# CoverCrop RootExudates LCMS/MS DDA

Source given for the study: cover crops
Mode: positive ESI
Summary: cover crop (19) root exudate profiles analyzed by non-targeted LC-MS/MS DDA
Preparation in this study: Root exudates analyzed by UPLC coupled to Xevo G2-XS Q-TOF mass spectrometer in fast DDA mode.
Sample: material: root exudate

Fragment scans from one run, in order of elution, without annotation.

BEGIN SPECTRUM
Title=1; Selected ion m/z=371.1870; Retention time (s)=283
# m/z	интенсивность
72.0817	9
77.0425	5
84.0821	17
91.0507	5
91.0570	8
105.0711	11
107.0875	5
118.0657	42
119.0704	6
120.0835	9
123.0470	13
126.0918	11
129.1117	10
130.0876	12
135.0792	6
136.0759	14
146.0612	100
147.0657	14
147.1142	13
148.1132	5
163.0767	8
165.0601	8
172.1405	6
173.0938	15
180.1404	21
198.1437	5
198.1524	10
222.1888	6
223.1907	6
255.2143	5
289.1135	8
289.1578	6
290.1487	7
292.1685	6
343.1086	5
371.1920	7
END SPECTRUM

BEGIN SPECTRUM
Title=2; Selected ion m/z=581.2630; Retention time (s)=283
# m/z	интенсивность
124.1176	2
184.1337	1
220.1426	5
220.1518	2
256.1693	13
292.1579	1
292.1774	2
310.1642	2
328.1844	2
340.1835	1
340.2042	1
357.2138	100
358.2192	14
371.2336	4
372.2355	2
442.2072	2
450.2584	2
460.2169	7
END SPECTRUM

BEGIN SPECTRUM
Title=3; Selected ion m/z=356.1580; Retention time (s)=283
# m/z	интенсивность
70.0668	14
107.0511	4
112.1082	3
112.1169	2
116.0709	100
117.0723	4
119.0853	3
121.0735	2
123.0793	3
135.0827	5
147.0820	31
148.0750	2
148.0868	3
149.0723	2
171.0798	3
181.0807	2
183.0762	2
185.1014	2
192.0330	9
199.1191	2
210.0403	2
210.0518	2
211.0884	2
213.1267	2
213.1359	2
223.1115	9
238.0257	3
238.0382	4
238.1520	2
241.1228	92
242.1283	17
265.0842	2
274.1231	2
274.1393	2
275.1449	3
299.0427	2
END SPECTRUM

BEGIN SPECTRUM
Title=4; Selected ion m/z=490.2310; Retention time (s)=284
# m/z	интенсивность
91.0606	3
103.0542	6
120.0815	100
121.0832	8
121.0902	3
133.1016	18
146.0609	42
147.0642	5
149.0201	4
149.0265	4
149.1220	3
151.1139	13
169.1306	5
194.1501	9
194.1599	13
195.1578	3
207.0665	15
209.0609	3
212.1606	7
217.1072	5
222.1410	3
222.1532	7
233.0922	5
240.1575	8
240.1656	3
251.1030	16
265.1051	4
278.1740	3
334.8175	4
392.2394	4
408.2406	3
454.2687	3
472.2253	3
472.2667	4
472.3159	3
473.2460	3
END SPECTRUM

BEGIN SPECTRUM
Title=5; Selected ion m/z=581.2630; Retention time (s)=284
# m/z	интенсивность
96.0582	1
110.0712	1
170.0819	1
207.0653	2
220.1436	5
238.1594	1
256.1668	10
265.1076	2
313.2310	2
328.1733	1
340.1921	2
357.2139	100
358.2170	14
371.2270	4
460.2173	5
564.2568	1
END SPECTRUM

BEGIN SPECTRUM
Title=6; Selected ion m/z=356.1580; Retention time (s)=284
# m/z	интенсивность
70.0663	17
83.0865	2
107.0524	3
112.1117	4
116.0705	100
117.0707	2
117.0780	8
121.0394	3
131.0483	3
135.0797	4
135.0876	3
145.0900	3
147.0429	5
147.0824	25
148.0843	3
171.0818	4
172.0872	2
192.0289	2
195.0874	2
210.0397	3
213.1293	4
218.1167	2
223.1071	3
223.1209	3
226.0979	3
238.0429	4
240.1243	3
241.1225	94
242.1194	4
242.1311	11
242.1403	4
256.1671	5
274.1409	5
275.1450	2
296.1665	4
338.1647	3
END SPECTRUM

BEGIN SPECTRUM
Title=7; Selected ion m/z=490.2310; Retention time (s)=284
# m/z	интенсивность
90.0546	5
91.0515	4
103.0550	8
118.0652	5
120.0819	100
121.0857	7
121.0939	6
132.0380	8
133.0989	9
146.0614	52
147.0620	7
151.1154	9
160.0788	10
177.1037	7
191.1294	6
194.1503	12
194.1602	19
195.1595	5
206.0846	5
207.0667	17
212.1710	10
217.0949	10
222.1493	7
222.1589	8
240.1603	13
251.1046	13
252.0703	4
252.1086	5
307.1190	5
308.1602	5
320.2697	4
348.1216	5
367.2073	5
431.2193	5
472.2880	5
482.2318	5
END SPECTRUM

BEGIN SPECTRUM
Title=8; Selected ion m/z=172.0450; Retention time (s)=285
# m/z	интенсивность
70.0304	3
77.0369	4
77.0420	11
91.0538	10
94.0295	100
95.0305	3
96.0453	4
103.0540	16
104.0480	28
104.0564	11
105.0527	4
105.0694	5
107.0468	3
115.0425	5
115.0549	32
116.0632	6
117.0692	11
117.0783	6
118.0775	5
127.0538	56
128.0618	32
129.0350	12
129.0747	10
130.0615	3
130.0707	3
143.0706	7
143.0797	6
143.0938	3
144.0812	17
154.0671	25
155.0710	3
156.0842	4
157.0729	3
157.0864	7
158.0835	3
170.0660	3
END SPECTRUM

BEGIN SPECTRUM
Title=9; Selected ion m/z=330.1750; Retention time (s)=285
# m/z	интенсивность
107.0497	2
107.0828	3
121.0903	2
122.0974	4
129.0665	1
134.0961	2
161.0619	2
166.0863	2
186.0892	1
190.1598	8
199.1110	2
200.1070	2
200.1198	3
201.1112	3
210.1580	4
216.1348	8
216.1456	6
217.1370	1
232.1327	1
238.0831	2
248.1324	3
256.1706	1
259.1532	2
266.0872	6
266.2113	2
267.0802	1
269.1773	6
273.1707	5
284.0870	2
284.0993	3
284.1502	2
284.1751	1
284.2028	100
285.2057	13
312.0882	2
315.1859	15
END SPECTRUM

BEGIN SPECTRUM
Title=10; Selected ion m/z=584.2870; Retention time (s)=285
# m/z	интенсивность
114.0951	3
115.0402	3
126.1279	100
127.1331	8
149.0304	2
186.1492	16
187.0629	2
205.0734	5
207.0660	4
265.1122	6
288.1886	2
294.1779	3
304.1349	9
330.1931	5
339.0327	1
452.2728	9
453.2772	2
462.2338	35
462.2715	2
463.2388	9
502.2219	3
509.2107	3
530.7808	2
566.2383	2
566.3271	2
END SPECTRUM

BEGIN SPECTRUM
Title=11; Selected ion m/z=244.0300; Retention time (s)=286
# m/z	интенсивность
78.0349	2
88.9908	2
91.0572	3
103.0534	3
103.0600	3
104.0479	4
105.0324	3
105.0384	2
115.0550	9
119.0905	3
122.0233	6
127.0497	3
127.0572	6
128.0589	4
128.0668	6
129.0739	3
142.0682	4
154.0617	32
154.0706	31
155.0700	3
156.0817	48
157.0797	3
157.0870	5
163.0925	4
163.1186	3
170.0599	13
170.0707	5
172.0757	19
173.0858	3
188.0980	3
198.0597	8
200.0719	100
201.0717	7
201.0851	3
216.0923	3
226.0568	5
END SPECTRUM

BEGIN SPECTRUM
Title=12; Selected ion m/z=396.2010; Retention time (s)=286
# m/z	интенсивность
102.0629	5
108.0833	8
110.0999	8
112.1144	6
126.0936	5
138.0906	22
140.1097	7
149.0229	16
149.0757	4
153.1019	21
153.1123	12
162.0562	68
163.0620	6
165.1025	29
165.1123	13
210.1565	9
235.1838	13
243.2127	6
245.1337	6
246.1382	6
247.1818	80
248.1918	10
270.1415	8
272.1415	62
273.1341	5
296.1282	4
296.1408	4
297.1267	11
305.1713	6
314.1493	100
315.1393	5
315.1605	19
318.1788	4
354.2160	57
354.2417	5
355.2250	18
END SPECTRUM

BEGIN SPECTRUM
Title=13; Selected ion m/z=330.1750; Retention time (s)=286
# m/z	интенсивность
121.0707	1
122.0964	6
135.0808	1
135.0889	1
136.0734	1
157.0795	1
190.1564	4
190.1656	2
199.1120	2
199.1208	2
200.1055	2
201.1139	3
205.1012	1
212.1090	2
215.1289	1
216.1375	14
216.1475	7
217.1421	1
238.0901	4
248.1012	1
249.1592	1
249.1691	1
266.0831	5
266.0951	3
267.0865	1
269.1795	6
270.1826	3
271.1585	1
273.1689	2
284.1696	1
284.2027	100
285.2046	14
312.0877	2
312.1389	1
315.1885	14
316.1921	2
END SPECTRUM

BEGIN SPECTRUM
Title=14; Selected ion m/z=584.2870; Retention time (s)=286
# m/z	интенсивность
126.1283	100
127.1326	5
145.0507	2
186.1492	17
187.0726	1
187.1562	1
205.0784	2
207.0633	2
230.1102	1
248.1111	2
265.1033	2
265.1159	3
294.1767	3
304.1306	2
330.1974	7
444.2254	3
452.2643	5
453.2710	3
462.2353	37
463.2366	7
509.2154	2
END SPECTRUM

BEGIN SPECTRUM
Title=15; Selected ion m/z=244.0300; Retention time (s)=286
# m/z	интенсивность
78.0284	3
78.0350	5
78.0405	6
103.0578	5
104.0507	4
106.0740	3
114.0892	2
115.0497	5
115.0576	7
116.0593	2
122.0238	3
127.0547	4
128.0636	4
129.0690	7
141.0628	2
142.0618	4
142.0686	5
145.0048	2
154.0659	41
155.0683	3
155.0786	3
156.0833	42
157.0831	5
162.0949	3
163.0580	3
163.0914	4
163.1240	5
170.0628	40
171.0600	4
172.0721	15
172.0807	12
198.0552	10
199.0570	5
200.0728	100
201.0710	3
201.0849	3
END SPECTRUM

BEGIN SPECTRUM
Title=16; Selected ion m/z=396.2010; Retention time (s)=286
# m/z	интенсивность
120.0807	5
126.0942	8
138.0926	35
140.1082	14
149.0244	13
153.1008	24
158.8196	8
162.0555	49
163.0559	4
165.1044	45
196.1150	6
196.1722	5
227.1198	9
231.1497	6
235.1818	27
236.1821	6
245.1319	8
247.1810	86
247.1965	27
248.1839	16
248.1931	5
272.1392	66
272.1609	5
273.1472	9
287.1474	8
314.0974	5
314.1130	5
314.1494	94
315.1548	19
354.2204	100
355.2216	14
355.2369	6
378.1803	5
378.2345	6
379.2233	7
379.2646	5
END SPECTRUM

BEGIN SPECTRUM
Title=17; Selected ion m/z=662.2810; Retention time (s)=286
# m/z	интенсивность
110.0718	20
110.0799	5
142.0832	2
156.0785	100
157.0797	5
185.1376	2
203.0870	4
207.0700	2
262.1629	2
287.1348	2
287.1490	3
319.1377	2
344.1618	7
346.0565	2
358.1501	3
358.1603	2
359.6917	2
376.1638	41
377.1708	8
379.2795	1
385.2204	2
402.1413	5
456.1883	3
493.2227	4
498.2917	2
521.2093	5
521.2225	2
526.2534	2
616.2936	2
617.3120	2
619.2930	1
626.2843	2
644.2384	2
644.2960	10
645.2852	7
645.3271	2
END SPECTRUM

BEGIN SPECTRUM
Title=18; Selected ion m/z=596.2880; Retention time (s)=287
# m/z	интенсивность
108.0465	4
191.1724	4
207.0699	21
215.1211	7
240.1722	7
242.1063	7
260.1130	6
262.0666	4
265.1069	8
306.1606	6
306.1723	20
307.1828	5
324.1741	11
324.1859	23
342.1902	57
342.2047	31
343.2017	9
343.2216	5
372.2131	4
388.7929	4
438.2020	6
438.2158	20
439.2169	5
456.2175	12
456.2375	5
457.2376	9
464.2681	47
465.2693	9
474.2354	100
474.7343	5
475.2410	22
499.1359	4
572.6232	4
579.2191	6
579.2925	4
579.3660	5
END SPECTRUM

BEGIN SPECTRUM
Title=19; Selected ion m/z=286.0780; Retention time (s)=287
# m/z	интенсивность
84.0447	7
110.0222	6
113.0562	4
128.0345	40
129.0394	6
130.0871	4
145.0665	4
146.0491	3
147.0910	10
150.0633	4
155.0898	4
157.0792	7
159.0910	11
166.1224	8
168.0786	12
168.0863	13
169.0893	100
170.0946	7
182.0930	4
184.1723	9
186.0922	4
195.0871	3
196.1131	11
204.1357	6
205.0944	8
205.1017	6
205.1396	4
210.1124	7
212.1442	4
240.1028	12
241.1763	3
268.0877	5
268.1014	24
268.1719	4
269.1161	4
269.1677	11
END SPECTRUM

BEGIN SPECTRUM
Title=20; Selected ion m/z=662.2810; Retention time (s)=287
# m/z	интенсивность
95.0512	2
110.0720	22
133.0896	2
156.0771	100
157.0747	7
203.0778	2
203.0881	3
207.0717	5
265.1138	3
287.1438	7
287.1562	6
300.1071	3
306.2017	2
319.1420	5
337.2527	2
344.1601	5
344.1764	2
376.1612	43
376.2192	2
377.1644	12
402.1413	8
493.2163	3
504.2095	2
521.2247	5
522.2137	4
591.2629	2
600.2427	2
616.3067	2
619.3332	3
634.3024	3
644.2698	5
644.2926	11
644.3435	2
645.2438	2
645.2732	4
645.2953	6
END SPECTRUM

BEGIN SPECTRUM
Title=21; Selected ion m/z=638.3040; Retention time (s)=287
# m/z	интенсивность
129.1057	2
138.0929	4
166.0849	2
310.1795	11
311.1448	4
336.1551	2
455.2281	2
620.3087	100
621.3129	31
END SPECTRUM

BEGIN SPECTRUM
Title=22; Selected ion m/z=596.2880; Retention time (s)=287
# m/z	интенсивность
97.0285	5
149.0254	5
153.1587	4
181.1498	5
207.0613	10
207.0727	10
216.1175	6
217.1283	5
229.0491	5
241.1592	7
242.1059	8
260.1150	5
265.1024	6
265.1128	8
302.1108	4
306.1718	34
306.1930	4
307.1775	11
324.1790	9
324.1887	12
325.1786	6
342.1951	77
343.2037	5
381.1188	4
438.2155	26
442.2268	5
456.2255	18
464.2661	37
464.2885	11
465.2693	18
474.2366	100
475.2339	6
475.2501	10
524.2426	5
579.2544	6
579.3528	7
END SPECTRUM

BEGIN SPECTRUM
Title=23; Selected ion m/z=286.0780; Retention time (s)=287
# m/z	интенсивность
83.0843	17
84.0459	14
91.0566	17
113.0619	26
121.0426	11
128.0336	57
128.0431	59
137.0291	14
144.0803	45
147.0919	12
157.0875	16
158.0812	19
158.0952	10
159.0467	15
159.0887	19
159.1046	14
160.0428	32
166.1244	28
166.1332	11
168.0816	70
169.0922	100
170.0920	13
186.0702	19
186.0811	13
187.0871	37
190.0744	13
196.1223	19
204.1415	24
205.0634	12
205.0994	45
210.1190	17
222.0984	17
223.0931	16
240.1064	25
268.0935	27
268.1069	35
END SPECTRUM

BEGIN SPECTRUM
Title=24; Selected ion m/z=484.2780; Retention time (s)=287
# m/z	интенсивность
110.0729	24
112.1089	5
149.0212	11
149.0279	6
156.0765	82
160.0735	6
177.0977	8
193.1339	6
207.0622	20
207.0724	17
210.1538	5
211.1366	12
223.1310	5
241.2096	5
265.1096	7
278.1327	6
291.1965	14
402.1552	5
402.1894	6
420.2844	15
420.3011	6
423.2971	5
438.2989	100
439.2830	7
439.3059	21
440.3094	13
466.2918	48
467.2857	15
467.3044	10
END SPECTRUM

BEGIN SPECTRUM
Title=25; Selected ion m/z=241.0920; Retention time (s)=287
# m/z	интенсивность
91.0550	100
103.0522	22
107.0494	43
117.0698	20
119.0515	43
119.0871	59
128.0638	24
129.0691	17
131.0487	15
141.0696	14
143.0872	25
147.0457	71
147.0807	80
152.0607	14
152.0669	15
153.0725	26
155.0815	18
157.0648	32
159.0883	23
159.0955	19
165.0720	75
171.0805	36
172.0936	31
180.0934	22
181.0738	23
183.0850	64
195.0820	22
196.0751	14
197.0977	16
198.0907	14
198.1042	41
208.0892	53
211.0719	35
211.0821	55
223.1097	15
226.1022	51
END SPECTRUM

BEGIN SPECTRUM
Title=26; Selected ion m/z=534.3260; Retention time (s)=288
# m/z	интенсивность
89.0611	42
103.0751	52
107.0759	7
131.0751	10
133.0840	28
134.0882	5
147.1043	24
149.0215	23
149.0320	8
156.0753	6
177.1023	6
177.1163	6
207.0672	60
229.0479	100
229.0652	17
230.0600	8
265.1073	6
287.0537	6
310.1662	5
316.0456	5
323.2125	5
386.1221	5
400.1704	5
421.0959	5
421.1085	18
421.1218	31
446.1477	16
457.2611	5
458.1816	8
472.3047	5
475.2673	5
491.1894	8
516.2311	6
517.3472	7
518.1321	29
534.3309	20
END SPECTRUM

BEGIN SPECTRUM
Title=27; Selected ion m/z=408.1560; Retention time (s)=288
# m/z	интенсивность
105.0692	5
107.0496	14
112.1099	8
120.0822	6
128.0785	6
135.0823	100
136.0891	11
149.0233	19
163.0525	5
193.0498	7
201.1075	5
204.1035	6
207.0659	44
207.0773	7
210.0916	14
226.1055	5
251.1111	27
265.1121	12
268.1390	12
271.2122	7
279.1012	5
279.1193	5
292.1822	8
297.1202	11
308.1186	5
326.1118	9
326.1430	20
327.1432	5
345.1498	17
350.1919	5
362.1765	28
373.2604	6
381.2683	8
390.2230	8
390.2465	10
391.1538	11
END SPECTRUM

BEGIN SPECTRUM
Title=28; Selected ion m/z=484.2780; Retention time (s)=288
# m/z	интенсивность
110.0703	20
110.0768	6
149.0228	17
156.0782	60
177.1018	11
193.1225	9
205.1096	4
207.0651	25
211.1293	13
211.1385	9
245.1826	4
275.1825	6
291.1957	8
326.1124	5
336.1941	4
366.1680	4
384.2932	5
403.1571	8
403.1891	4
420.2826	11
421.2946	5
438.2964	100
439.2744	5
439.2998	23
439.3342	4
440.3115	7
440.3292	4
441.3164	5
466.2932	57
467.2839	14
467.3076	6
469.9243	4
END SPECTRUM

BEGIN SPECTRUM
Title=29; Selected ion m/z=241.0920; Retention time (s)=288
# m/z	интенсивность
91.0539	100
105.0364	38
105.0729	23
107.0494	54
115.0529	24
117.0693	25
119.0484	42
119.0810	22
119.0884	28
129.0718	52
131.0494	22
133.0784	23
141.0722	24
142.0807	25
147.0467	75
147.0813	76
153.0678	21
157.0656	36
165.0735	56
167.0831	20
171.0815	55
172.0873	35
180.0973	38
182.0723	34
183.0835	73
195.0796	23
196.0729	21
196.0820	22
198.0960	33
198.1104	26
199.1154	25
208.0889	50
211.0739	52
212.0809	32
223.1173	24
226.0951	33
END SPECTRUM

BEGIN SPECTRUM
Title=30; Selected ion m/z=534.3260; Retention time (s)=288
# m/z	интенсивность
89.0616	14
103.0778	26
112.1142	6
133.0866	30
135.0777	7
140.0743	6
147.1061	21
149.0220	18
149.0336	16
177.1238	10
186.0275	6
202.0788	8
207.0658	100
208.0656	7
229.0459	83
229.0601	19
230.0545	9
265.1076	11
266.1132	7
284.1700	7
287.0549	10
310.2182	9
316.0569	7
368.1254	7
376.2012	7
421.1104	47
421.1278	11
446.1350	10
446.1547	11
446.1726	10
471.1468	7
516.2842	9
517.0978	8
518.1315	33
525.3259	7
534.3211	13
END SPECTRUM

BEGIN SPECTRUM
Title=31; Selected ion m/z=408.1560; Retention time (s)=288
# m/z	интенсивность
120.0796	12
135.0812	90
147.0875	14
149.0259	100
193.0501	17
193.0590	13
201.0661	18
207.0578	35
207.0712	46
225.0785	13
237.1591	16
237.1722	15
238.0652	12
238.0983	19
240.0995	12
244.9861	12
252.0922	17
254.1314	15
265.0967	21
265.1089	67
268.1367	13
292.1406	12
293.1815	14
296.1240	14
308.1345	16
309.1559	18
326.1028	27
326.1360	21
327.1521	24
349.1302	18
362.1709	18
363.1915	12
390.1664	22
390.2425	12
391.2078	22
408.1564	13
END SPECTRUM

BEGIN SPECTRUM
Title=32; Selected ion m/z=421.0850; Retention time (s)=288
# m/z	интенсивность
121.0294	1
140.0832	4
149.0236	100
150.0224	1
150.0325	1
151.0411	2
157.0513	4
158.0552	1
169.0482	10
175.0603	2
179.0268	3
179.0352	5
189.0601	3
193.0507	4
207.0653	100
208.0709	3
215.0538	4
215.0639	1
229.0492	2
247.0600	34
248.0596	1
265.1089	29
266.1090	3
273.0964	16
274.0992	11
274.1495	1
275.0955	1
277.0771	1
287.0918	4
305.0944	4
305.1052	8
340.1293	1
363.0711	11
363.0875	2
375.1080	3
404.1790	1
END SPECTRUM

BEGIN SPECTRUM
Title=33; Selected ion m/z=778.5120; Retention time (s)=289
# m/z	интенсивность
87.0418	2
89.0604	8
100.1130	37
131.0647	2
133.0868	11
134.0901	2
175.0981	2
177.1146	8
221.1352	3
221.1446	2
309.1834	2
349.1396	2
349.1982	2
353.2247	2
411.0835	2
486.2380	2
511.2145	2
547.3367	2
592.3672	1
624.2781	2
647.3920	2
673.3286	2
679.4171	28
680.4131	8
756.4272	2
760.3156	2
760.3492	2
761.2838	2
761.3073	1
761.3759	3
761.8906	2
762.3754	2
763.4307	6
763.4615	4
769.8131	2
778.5204	100
END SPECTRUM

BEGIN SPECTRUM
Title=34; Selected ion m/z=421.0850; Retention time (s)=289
# m/z	интенсивность
121.0301	2
140.0789	1
149.0240	91
157.0500	3
169.0566	2
171.0054	1
179.0305	3
179.0418	2
193.0546	2
207.0658	100
215.0532	1
247.0600	11
248.0643	1
265.1101	8
266.1113	1
273.0952	6
273.1078	2
274.1003	9
275.1007	1
305.0999	3
363.0686	5
375.1071	3
END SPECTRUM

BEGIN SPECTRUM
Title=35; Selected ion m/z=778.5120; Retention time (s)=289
# m/z	интенсивность
89.0684	4
100.1132	37
133.0866	31
155.0754	6
175.1086	4
177.1006	4
177.1167	12
207.0659	3
219.1243	3
221.1496	5
265.1126	4
265.1647	4
305.1654	7
309.1922	3
329.1912	3
393.2135	4
402.4736	4
454.1735	3
466.2007	3
475.1677	3
514.3783	4
515.2296	5
540.4288	3
554.7842	3
614.2648	3
679.4071	23
680.4142	7
746.2691	3
753.6641	4
760.3326	4
760.5093	4
762.3118	7
763.4256	24
763.4509	6
770.3561	3
778.5167	100
END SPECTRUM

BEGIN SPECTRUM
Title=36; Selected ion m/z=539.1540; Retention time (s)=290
# m/z	интенсивность
149.0250	6
207.0687	4
257.1617	5
365.1220	29
366.1260	4
396.3228	6
435.1268	100
436.1306	13
481.1314	2
523.3863	7
END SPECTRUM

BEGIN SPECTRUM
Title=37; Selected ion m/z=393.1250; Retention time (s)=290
# m/z	интенсивность
70.0649	11
112.0850	23
112.1158	21
129.0532	30
149.0162	5
149.0257	31
150.0372	7
157.0558	7
174.0821	7
189.0542	14
190.0494	6
192.0853	10
195.1014	8
207.0620	5
208.0684	13
210.1486	5
215.0538	23
234.1000	9
236.0537	6
245.1665	9
265.1033	6
266.1018	5
273.0964	100
274.0939	8
274.1675	11
277.0352	15
277.0701	73
289.1014	5
293.1212	6
294.1055	5
294.1243	5
311.1458	5
312.1227	48
332.2012	5
375.1915	6
376.2479	5
END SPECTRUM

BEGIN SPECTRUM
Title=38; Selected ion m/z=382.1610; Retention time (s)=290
# m/z	интенсивность
72.0817	3
99.0083	2
100.1117	3
112.1146	2
121.0295	2
123.0784	2
135.0825	1
144.0648	3
149.0245	51
150.0266	10
157.0453	3
180.1566	2
189.0522	8
189.0629	7
190.0619	2
193.0506	16
194.0530	3
194.1243	2
207.0665	100
208.0707	9
251.0873	3
251.0968	3
252.0920	2
257.1292	2
263.7069	2
265.1080	48
266.1189	8
278.1410	2
282.1241	2
283.1079	2
285.1298	1
300.1227	7
300.1356	4
301.1223	2
364.1958	2
365.2283	2
END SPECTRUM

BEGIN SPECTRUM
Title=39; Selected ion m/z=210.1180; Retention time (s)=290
# m/z	интенсивность
82.0661	50
83.0894	41
84.0897	19
84.0951	22
91.0548	28
93.0755	10
95.0855	13
100.0763	100
105.0549	10
105.0707	10
108.0831	13
110.0597	22
111.0466	77
112.0547	18
122.1003	13
127.0633	17
127.1227	44
127.1325	44
128.0548	18
128.0629	26
128.0743	16
128.1279	87
128.1371	15
152.0502	12
153.0714	17
154.0688	22
165.0650	10
165.0750	38
166.0762	20
167.0850	24
168.0757	10
182.0958	18
182.1551	14
183.0886	14
195.1037	12
195.1147	11
END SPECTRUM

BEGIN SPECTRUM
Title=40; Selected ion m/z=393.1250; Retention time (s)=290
# m/z	интенсивность
70.0648	8
112.0885	9
112.1142	11
114.0887	7
121.0741	6
129.0490	7
146.0912	9
149.0207	14
149.0270	36
157.0482	15
174.0767	9
189.0560	10
190.0595	7
193.0478	7
194.1003	14
207.0612	6
207.0712	18
215.0571	37
230.0793	6
235.1010	6
236.0527	7
266.1028	7
273.0948	100
274.0998	7
277.0326	6
277.0432	8
277.0742	32
289.1119	8
293.1090	9
311.1211	11
312.0924	12
312.1237	40
331.1770	7
332.1695	6
347.1777	9
375.1808	12
END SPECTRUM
